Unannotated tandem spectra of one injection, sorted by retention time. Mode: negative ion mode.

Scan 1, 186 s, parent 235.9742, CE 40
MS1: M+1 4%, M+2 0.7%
59.014 / 999; 191.985 / 76; 208.951 / 27; 235.974 / 42

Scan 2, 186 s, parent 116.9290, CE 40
99.926 / 342; 100.926 / 19; 116.929 / 999

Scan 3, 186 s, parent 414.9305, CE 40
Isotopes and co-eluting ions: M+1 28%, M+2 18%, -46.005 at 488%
59.014 / 999; 68.942 / 495; 90.488 / 476; 107.011 / 528

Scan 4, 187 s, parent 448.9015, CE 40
64.912 / 902; 69.970 / 919; 103.237 / 952; 132.411 / 910; 154.442 / 992; 236.793 / 999

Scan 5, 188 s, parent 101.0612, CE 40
99.926 / 693; 100.926 / 403; 100.934 / 227; 101.026 / 45; 101.061 / 999

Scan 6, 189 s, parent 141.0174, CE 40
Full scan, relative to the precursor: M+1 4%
50.744 / 118; 59.014 / 999; 59.064 / 127; 63.345 / 120

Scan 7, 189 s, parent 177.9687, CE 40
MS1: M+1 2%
59.014 / 999; 90.924 / 41; 91.932 / 30; 151.953 / 32; 177.969 / 20

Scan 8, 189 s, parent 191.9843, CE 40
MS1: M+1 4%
59.014 / 999; 107.927 / 57; 149.939 / 21; 174.901 / 24

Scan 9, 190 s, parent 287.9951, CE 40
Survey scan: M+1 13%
59.014 / 999; 63.959 / 61; 210.061 / 71; 227.973 / 110

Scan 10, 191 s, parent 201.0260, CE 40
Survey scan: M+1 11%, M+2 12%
59.014 / 999; 99.926 / 215; 157.037 / 43; 158.894 / 64; 159.015 / 22; 159.895 / 49; 201.027 / 136

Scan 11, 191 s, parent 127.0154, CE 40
51.764 / 880; 52.048 / 862; 104.624 / 828; 111.854 / 820; 114.175 / 999

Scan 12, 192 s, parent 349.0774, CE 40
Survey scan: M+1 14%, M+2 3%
135.032 / 999; 196.972 / 41; 267.074 / 720; 290.175 / 40

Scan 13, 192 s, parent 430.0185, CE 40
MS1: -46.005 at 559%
55.064 / 305; 56.108 / 340; 73.067 / 367; 135.032 / 999; 298.485 / 302

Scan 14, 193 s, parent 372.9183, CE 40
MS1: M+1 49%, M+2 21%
59.014 / 999; 101.028 / 142; 153.834 / 140; 205.839 / 175; 236.973 / 182; 244.818 / 151; 306.827 / 154

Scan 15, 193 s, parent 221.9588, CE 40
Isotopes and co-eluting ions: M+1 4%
59.014 / 999; 88.610 / 94; 94.511 / 91; 97.094 / 87; 130.583 / 96; 177.968 / 564; 185.688 / 103; 208.496 / 116

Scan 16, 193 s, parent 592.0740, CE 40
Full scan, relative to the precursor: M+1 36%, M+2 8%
101.135 / 495; 129.908 / 667; 135.031 / 670; 209.961 / 999; 285.814 / 522; 391.101 / 540; 468.842 / 520; 544.114 / 505; 592.066 / 900

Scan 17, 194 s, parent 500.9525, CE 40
75.101 / 403; 107.977 / 404; 135.032 / 479; 500.951 / 999

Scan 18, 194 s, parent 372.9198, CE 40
59.014 / 999; 68.909 / 179; 90.128 / 168; 174.934 / 284; 236.975 / 204; 244.230 / 195; 302.275 / 277; 302.310 / 403; 355.404 / 261; 370.059 / 184

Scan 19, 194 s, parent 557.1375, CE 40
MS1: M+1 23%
135.032 / 999; 267.075 / 454; 323.251 / 263; 407.910 / 299

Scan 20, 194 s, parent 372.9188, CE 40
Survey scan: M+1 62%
54.491 / 170; 54.597 / 170; 56.998 / 155; 59.014 / 999; 69.683 / 159; 81.195 / 194; 115.921 / 303; 141.671 / 202; 146.671 / 169; 184.382 / 167; 187.725 / 210

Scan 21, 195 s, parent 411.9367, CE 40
53.000 / 122; 59.014 / 999; 116.929 / 176; 234.976 / 186; 235.975 / 619; 249.256 / 115; 287.021 / 146; 302.301 / 331; 381.141 / 149

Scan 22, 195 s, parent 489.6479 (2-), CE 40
85.237 / 953; 110.975 / 982; 126.281 / 999; 142.262 / 879; 148.446 / 919; 228.845 / 931

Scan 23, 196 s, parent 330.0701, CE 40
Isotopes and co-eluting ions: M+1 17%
60.842 / 945; 76.066 / 876; 81.676 / 838; 88.400 / 868; 93.213 / 999; 210.088 / 878

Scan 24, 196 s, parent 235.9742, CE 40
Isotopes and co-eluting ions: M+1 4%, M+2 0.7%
59.014 / 999; 191.985 / 78; 208.951 / 26; 235.974 / 53

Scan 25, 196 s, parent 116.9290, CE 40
99.926 / 340; 100.926 / 16; 116.929 / 999

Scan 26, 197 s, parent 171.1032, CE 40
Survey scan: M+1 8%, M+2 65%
127.114 / 72; 171.103 / 999

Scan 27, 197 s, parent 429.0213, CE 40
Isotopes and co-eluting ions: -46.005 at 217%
51.947 / 511; 63.890 / 519; 85.095 / 533; 135.032 / 999; 176.020 / 559; 308.968 / 564; 366.748 / 656; 383.015 / 649

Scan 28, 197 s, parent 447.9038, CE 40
119.841 / 374; 180.869 / 438; 302.297 / 999; 324.204 / 425; 345.873 / 583; 401.189 / 486

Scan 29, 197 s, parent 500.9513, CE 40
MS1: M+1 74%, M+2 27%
80.966 / 494; 251.131 / 509; 266.058 / 557; 300.881 / 615; 315.088 / 556; 500.953 / 999

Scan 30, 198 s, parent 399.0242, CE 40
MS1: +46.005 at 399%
62.228 / 629; 62.727 / 668; 66.621 / 701; 78.539 / 828; 83.239 / 629; 134.222 / 774; 266.524 / 724; 280.554 / 748; 281.518 / 816; 322.579 / 789; 357.016 / 837; 399.028 / 999

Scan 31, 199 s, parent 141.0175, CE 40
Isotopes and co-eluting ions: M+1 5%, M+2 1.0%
59.014 / 999; 73.067 / 109; 84.070 / 109; 88.904 / 108; 124.921 / 100

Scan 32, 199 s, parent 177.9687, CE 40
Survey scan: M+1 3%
59.014 / 999; 90.924 / 42; 151.953 / 21

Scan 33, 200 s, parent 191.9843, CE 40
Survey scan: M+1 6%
59.014 / 999; 107.927 / 78

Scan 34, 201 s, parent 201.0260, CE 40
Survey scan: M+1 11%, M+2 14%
59.014 / 999; 99.926 / 265; 100.927 / 24; 157.036 / 29; 158.894 / 53; 159.015 / 33; 159.894 / 32; 201.026 / 131

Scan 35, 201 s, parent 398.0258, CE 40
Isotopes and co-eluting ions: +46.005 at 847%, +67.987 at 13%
66.088 / 599; 149.109 / 879; 189.851 / 761; 205.014 / 716; 338.004 / 807; 356.014 / 999

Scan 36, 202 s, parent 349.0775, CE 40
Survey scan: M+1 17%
68.064 / 115; 135.032 / 999; 212.974 / 159; 267.074 / 772; 302.281 / 348; 302.316 / 140

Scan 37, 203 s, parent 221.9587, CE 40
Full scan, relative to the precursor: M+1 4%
59.014 / 999; 119.156 / 97; 147.020 / 86; 177.969 / 451

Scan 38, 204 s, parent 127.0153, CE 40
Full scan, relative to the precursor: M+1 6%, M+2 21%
53.974 / 850; 66.274 / 864; 89.272 / 999

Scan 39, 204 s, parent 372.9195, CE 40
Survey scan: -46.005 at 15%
59.014 / 999; 115.921 / 195; 131.840 / 175; 236.973 / 204

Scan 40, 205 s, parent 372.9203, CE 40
59.014 / 999; 115.921 / 260; 174.935 / 317; 302.282 / 307

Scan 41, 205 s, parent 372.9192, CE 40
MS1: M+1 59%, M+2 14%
59.014 / 999; 96.080 / 178; 115.922 / 283; 174.934 / 298; 236.972 / 200; 354.024 / 196

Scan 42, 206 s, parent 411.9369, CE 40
59.014 / 999; 234.978 / 190; 235.974 / 503; 371.033 / 109

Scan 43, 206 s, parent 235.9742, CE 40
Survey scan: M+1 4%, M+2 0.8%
59.014 / 999; 191.984 / 78; 208.951 / 29; 235.974 / 42

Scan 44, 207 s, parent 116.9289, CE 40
99.926 / 325; 100.926 / 15; 116.929 / 999

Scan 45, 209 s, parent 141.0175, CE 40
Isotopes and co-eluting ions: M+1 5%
59.014 / 999; 64.021 / 81; 125.037 / 95

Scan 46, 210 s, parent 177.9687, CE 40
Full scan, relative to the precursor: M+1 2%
59.014 / 999; 90.924 / 37; 91.932 / 29; 151.953 / 31; 177.968 / 25

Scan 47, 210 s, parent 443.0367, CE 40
75.017 / 262; 135.031 / 999; 168.918 / 348; 189.000 / 297; 267.073 / 489

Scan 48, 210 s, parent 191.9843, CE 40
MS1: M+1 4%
59.014 / 999; 90.924 / 24; 107.927 / 47; 149.937 / 25

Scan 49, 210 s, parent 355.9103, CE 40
59.014 / 999; 60.354 / 491; 83.991 / 509; 177.968 / 620; 202.676 / 508; 227.493 / 478

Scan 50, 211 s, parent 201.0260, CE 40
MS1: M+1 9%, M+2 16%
59.014 / 999; 99.926 / 228; 157.036 / 31; 158.893 / 59; 159.015 / 23; 159.894 / 36; 201.026 / 153

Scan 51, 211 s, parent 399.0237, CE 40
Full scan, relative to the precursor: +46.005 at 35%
63.010 / 578; 91.095 / 467; 133.016 / 652; 208.976 / 565; 357.013 / 999; 399.023 / 684

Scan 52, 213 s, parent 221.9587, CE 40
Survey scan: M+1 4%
59.014 / 999; 90.924 / 85; 107.289 / 91; 114.174 / 92; 116.765 / 95; 142.279 / 95; 159.779 / 106; 177.968 / 588

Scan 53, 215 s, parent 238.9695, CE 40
59.014 / 999; 61.018 / 33; 110.073 / 24; 116.929 / 589; 117.929 / 36; 142.925 / 192; 152.932 / 33; 176.895 / 93; 194.907 / 451; 194.980 / 34; 195.906 / 55; 211.946 / 51; 220.903 / 81; 238.971 / 33

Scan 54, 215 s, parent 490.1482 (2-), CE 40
71.187 / 756; 149.120 / 701; 158.336 / 848; 196.080 / 776; 205.693 / 745; 584.596 / 909; 757.381 / 999

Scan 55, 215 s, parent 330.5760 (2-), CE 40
69.902 / 664; 71.680 / 598; 76.303 / 695; 78.959 / 931; 94.471 / 601; 95.830 / 653; 123.710 / 688; 157.922 / 783; 167.646 / 595; 218.203 / 659; 261.452 / 788; 657.781 / 999

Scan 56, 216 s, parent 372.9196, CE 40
59.014 / 999; 80.958 / 161; 80.964 / 196; 94.006 / 154; 193.963 / 178; 236.974 / 296

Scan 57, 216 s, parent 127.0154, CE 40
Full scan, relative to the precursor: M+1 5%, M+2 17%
72.411 / 999; 73.801 / 962; 99.101 / 988

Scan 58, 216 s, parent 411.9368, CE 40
59.014 / 999; 99.926 / 98; 187.158 / 105; 233.869 / 106; 234.974 / 138; 235.975 / 511

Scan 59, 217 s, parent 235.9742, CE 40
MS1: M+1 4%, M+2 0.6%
59.014 / 999; 191.985 / 83; 208.951 / 25; 235.974 / 45

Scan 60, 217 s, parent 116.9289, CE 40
99.926 / 347; 100.926 / 15; 116.929 / 999

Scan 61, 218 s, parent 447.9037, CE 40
75.090 / 958; 85.071 / 769; 301.878 / 903; 307.197 / 934; 364.000 / 999; 439.819 / 914

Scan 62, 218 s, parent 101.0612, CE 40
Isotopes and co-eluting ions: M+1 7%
99.926 / 426; 100.926 / 278; 100.934 / 152; 101.061 / 999

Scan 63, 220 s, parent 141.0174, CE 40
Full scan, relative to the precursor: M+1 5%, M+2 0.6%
59.014 / 999; 75.958 / 112; 108.205 / 99; 122.311 / 105

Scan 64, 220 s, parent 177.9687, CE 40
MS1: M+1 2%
59.014 / 999; 90.924 / 34; 91.922 / 23; 91.932 / 21; 151.954 / 21

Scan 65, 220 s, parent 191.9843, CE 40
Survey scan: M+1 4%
59.014 / 999; 90.924 / 22; 107.927 / 66

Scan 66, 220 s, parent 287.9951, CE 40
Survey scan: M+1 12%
55.013 / 61; 59.014 / 999; 184.184 / 67; 203.974 / 84; 227.976 / 102

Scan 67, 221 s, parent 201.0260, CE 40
59.014 / 999; 99.926 / 272; 157.036 / 44; 158.893 / 60; 159.015 / 23; 159.894 / 44; 201.027 / 89

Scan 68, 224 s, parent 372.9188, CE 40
59.014 / 999; 116.106 / 158; 172.788 / 174; 174.935 / 290; 188.154 / 150; 236.973 / 196; 302.302 / 279; 330.912 / 179

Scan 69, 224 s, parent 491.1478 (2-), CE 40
164.148 / 795; 199.304 / 907; 248.636 / 867; 701.947 / 999

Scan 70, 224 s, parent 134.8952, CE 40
99.926 / 47; 107.051 / 13; 134.895 / 999

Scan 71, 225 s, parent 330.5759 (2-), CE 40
55.651 / 619; 78.959 / 999; 83.073 / 737; 101.127 / 654; 108.191 / 623; 117.236 / 604; 205.970 / 779; 478.695 / 792

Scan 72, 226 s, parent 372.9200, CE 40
59.014 / 999; 174.933 / 314; 194.964 / 175; 236.973 / 314; 242.146 / 170; 302.304 / 230

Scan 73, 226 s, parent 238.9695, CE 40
59.014 / 999; 60.017 / 20; 61.018 / 37; 116.929 / 592; 117.929 / 41; 142.925 / 143; 152.933 / 27; 176.896 / 92; 194.907 / 463; 195.907 / 55; 211.947 / 55; 220.903 / 46; 238.969 / 37

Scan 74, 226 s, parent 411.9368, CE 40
51.895 / 96; 59.014 / 999; 68.991 / 106; 233.868 / 115; 234.977 / 258; 235.974 / 439; 302.288 / 216

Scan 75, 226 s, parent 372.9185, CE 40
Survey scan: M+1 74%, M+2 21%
59.014 / 999; 110.011 / 139; 125.846 / 165; 174.935 / 217; 194.964 / 141; 236.972 / 189

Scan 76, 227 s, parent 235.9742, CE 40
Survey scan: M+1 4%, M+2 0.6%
59.014 / 999; 191.985 / 82; 208.951 / 31; 235.974 / 51

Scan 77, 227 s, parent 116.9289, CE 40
99.926 / 335; 100.926 / 13; 116.929 / 999

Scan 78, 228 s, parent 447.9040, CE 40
65.527 / 732; 105.581 / 816; 127.803 / 754; 138.210 / 788; 171.021 / 966; 178.252 / 999; 312.313 / 916; 402.154 / 944

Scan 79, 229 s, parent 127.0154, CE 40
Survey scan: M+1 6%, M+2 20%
55.026 / 836; 85.929 / 881; 127.015 / 999

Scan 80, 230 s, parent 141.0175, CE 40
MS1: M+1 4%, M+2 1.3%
51.919 / 84; 59.014 / 999; 87.001 / 89

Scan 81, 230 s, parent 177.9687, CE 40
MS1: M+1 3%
59.014 / 999; 90.924 / 34; 91.932 / 35; 108.924 / 23; 151.953 / 26

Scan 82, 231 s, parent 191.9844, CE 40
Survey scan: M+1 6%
59.014 / 999; 90.924 / 26; 107.927 / 66; 149.938 / 22; 150.936 / 26

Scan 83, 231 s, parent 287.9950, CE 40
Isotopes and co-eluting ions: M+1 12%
55.085 / 70; 59.014 / 999; 101.124 / 72; 101.993 / 62

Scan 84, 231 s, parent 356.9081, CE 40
59.014 / 999; 117.000 / 448; 154.825 / 501; 176.951 / 565; 177.969 / 431; 267.719 / 389; 302.276 / 601

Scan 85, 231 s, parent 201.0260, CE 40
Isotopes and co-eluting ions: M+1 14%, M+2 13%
59.014 / 999; 99.926 / 291; 100.927 / 23; 157.036 / 67; 158.894 / 67; 159.015 / 24; 159.894 / 61; 201.026 / 129

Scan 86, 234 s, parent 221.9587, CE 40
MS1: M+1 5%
59.014 / 999; 67.929 / 94; 151.738 / 95; 177.969 / 585; 196.343 / 87

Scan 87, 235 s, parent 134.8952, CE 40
99.926 / 65; 134.895 / 999

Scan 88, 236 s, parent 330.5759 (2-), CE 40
65.791 / 644; 78.959 / 999; 90.110 / 659; 131.573 / 740; 155.964 / 651; 190.726 / 726

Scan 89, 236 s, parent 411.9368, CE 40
59.014 / 999; 149.120 / 155; 234.867 / 144; 235.973 / 521; 261.018 / 99; 298.943 / 121; 302.277 / 132

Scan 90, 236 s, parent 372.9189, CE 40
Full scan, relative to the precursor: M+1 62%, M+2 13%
59.014 / 999; 90.976 / 148; 115.921 / 161; 174.934 / 159; 202.969 / 141; 218.192 / 144; 236.973 / 180; 302.282 / 280

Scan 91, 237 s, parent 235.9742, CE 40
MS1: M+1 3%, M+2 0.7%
59.014 / 999; 191.985 / 82; 208.951 / 31; 235.974 / 50

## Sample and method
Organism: Mus musculus
Instrument: Thermo Q Exactive HF hybrid Orbitrap
Study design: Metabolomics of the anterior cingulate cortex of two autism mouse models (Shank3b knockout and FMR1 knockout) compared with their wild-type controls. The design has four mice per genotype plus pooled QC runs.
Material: anterior cingulate cortex
Genotype: Shank3b knockout
Sample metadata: sample source: Anterior Cingulate Cortex; chromatography: Reversed phase; Thermo Hypersil GOLD aQ (100 x 2.1mm,1.9um); treatment: KO
Dataset: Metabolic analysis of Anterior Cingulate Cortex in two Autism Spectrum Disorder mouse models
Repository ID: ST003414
